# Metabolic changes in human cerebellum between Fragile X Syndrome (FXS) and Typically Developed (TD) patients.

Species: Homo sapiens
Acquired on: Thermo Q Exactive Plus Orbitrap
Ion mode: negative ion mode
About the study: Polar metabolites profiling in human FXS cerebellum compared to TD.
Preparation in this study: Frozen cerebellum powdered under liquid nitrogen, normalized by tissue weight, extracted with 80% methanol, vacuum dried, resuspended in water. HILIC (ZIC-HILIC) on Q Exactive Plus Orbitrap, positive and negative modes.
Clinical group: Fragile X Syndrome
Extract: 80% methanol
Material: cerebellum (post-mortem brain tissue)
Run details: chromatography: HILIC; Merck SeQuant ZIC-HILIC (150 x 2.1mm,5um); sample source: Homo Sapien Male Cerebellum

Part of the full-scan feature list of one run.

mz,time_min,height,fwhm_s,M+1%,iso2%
257.115,3.89,2.3e4,9,-,-
131.035,3.92,2.2e5,6,-,-
171.067,3.92,2.2e5,7,-,-
120.056,3.92,2.0e5,7,-,-
157.051,3.92,1.9e5,9,-,-
130.040,3.92,1.7e5,9,-,-
150.066,3.92,1.7e5,16,-,-
227.140,3.92,1.6e5,35,-,-
186.078,3.92,1.6e5,9,-,-
133.051,3.92,1.5e5,7,-,-
123.055,3.92,1.4e5,35,-,-
118.040,3.92,1.4e5,7,-,-
159.067,3.92,1.3e5,16,-,-
121.051,3.92,1.3e5,21,-,-
147.067,3.92,1.2e5,7,-,-
162.066,3.92,1.1e5,16,-,-
175.062,3.92,1.1e5,16,-,-
198.078,3.92,1.0e5,7,-,-
129.055,3.92,9.4e4,110,-,-
177.077,3.92,9.4e4,7,-,-
149.046,3.92,8.6e4,15,-,-
173.082,3.92,8.4e4,18,-,-
146.071,3.92,7.9e4,7,-,-
144.056,3.92,7.5e4,7,-,-
172.062,3.92,7.3e4,7,-,-
187.062,3.92,7.0e4,16,-,-
210.078,3.92,6.5e4,7,-,-
213.089,3.92,6.1e4,7,-,-
173.046,3.92,6.0e4,7,-,-
202.073,3.92,5.8e4,7,-,-
96.055,3.92,5.5e4,4,-,-
93.008,3.92,5.5e4,16,-,-
184.062,3.92,5.3e4,7,-,-
108.055,3.92,5.3e4,9,-,-
146.035,3.92,5.2e4,9,-,-
225.089,3.92,5.0e4,5,-,-
164.046,3.92,4.9e4,4,-,-
190.073,3.92,4.8e4,6,-,-
119.024,3.92,4.7e4,6,-,-
214.073,3.92,4.7e4,6,-,-
200.094,3.92,4.6e4,16,-,-
135.055,3.92,4.3e4,18,-,-
228.089,3.92,4.2e4,6,-,-
166.061,3.92,3.9e4,21,-,-
133.059,3.92,3.7e4,6,-,-
133.040,3.92,3.6e4,22,-,-
139.050,3.92,3.5e4,7,-,-
239.105,3.92,3.0e4,6,-,-
252.107,3.92,2.9e4,35,-,-
230.105,3.92,2.7e4,7,-,-
241.084,3.92,2.6e4,7,-,-
176.082,3.92,2.3e4,6,-,-
129.018,3.92,2.3e4,25,-,-
255.089,3.94,4.6e4,19,-,-
320.074,3.94,2.4e4,13,-,-
228.143,3.97,2.7e4,22,-,-
122.032,3.97,2.4e4,6,-,-
137.060,3.99,3.7e4,92,-,-
155.070,3.99,3.4e4,21,-,-
97.028,3.99,2.8e4,12,-,-
172.142,3.99,2.8e4,86,-,-
84.008,4.02,2.0e5,4,-,-
90.922,4.02,1.1e5,155,-,-
310.116,4.02,3.0e4,17,-,-
191.093,4.02,2.6e4,10,-,-
99.044,4.02,2.6e4,10,-,-
410.996,4.02,2.3e4,17,-,-
708.349,4.04,4.1e4,7,-,-
355.188,4.04,2.5e4,108,-,-
287.034,4.07,1.4e5,24,14,3
87.044,4.07,1.4e5,44,-,-
219.081,4.07,8.8e4,53,-,-
252.088,4.09,5.6e4,15,17,-
311.071,4.09,3.9e4,16,-,-
173.117,4.09,2.6e4,15,-,-
134.046,4.11,1.5e5,7,-,-
143.034,4.11,3.0e4,76,-,-
113.023,4.11,2.4e4,19,-,-
209.090,4.14,5.2e4,23,-,-
147.027,4.14,2.9e4,6,-,-
933.003,4.14,2.3e4,6,-,-
278.115,4.16,1.9e5,31,14,-
114.933,4.16,1.7e5,26,-,-
267.147,4.19,1.4e5,28,-,-
329.085,4.19,3.3e4,12,-,-
151.039,4.19,2.7e4,28,-,-
169.086,4.19,2.3e4,18,-,-
367.072,4.21,3.1e4,23,-,-
162.022,4.21,2.3e4,12,-,-
280.115,4.24,3.1e4,16,-,-
134.046,4.26,2.1e5,15,-,-
101.060,4.26,1.4e5,56,-,-
114.018,4.26,8.5e4,12,-,-
249.063,4.26,4.1e4,10,-,-
152.046,4.26,3.7e4,9,-,-
183.067,4.26,3.4e4,18,-,-
166.061,4.26,3.2e4,12,-,-
127.050,4.26,3.1e4,4,-,-
131.070,4.26,2.9e4,70,-,-
147.027,4.26,2.7e4,18,-,-
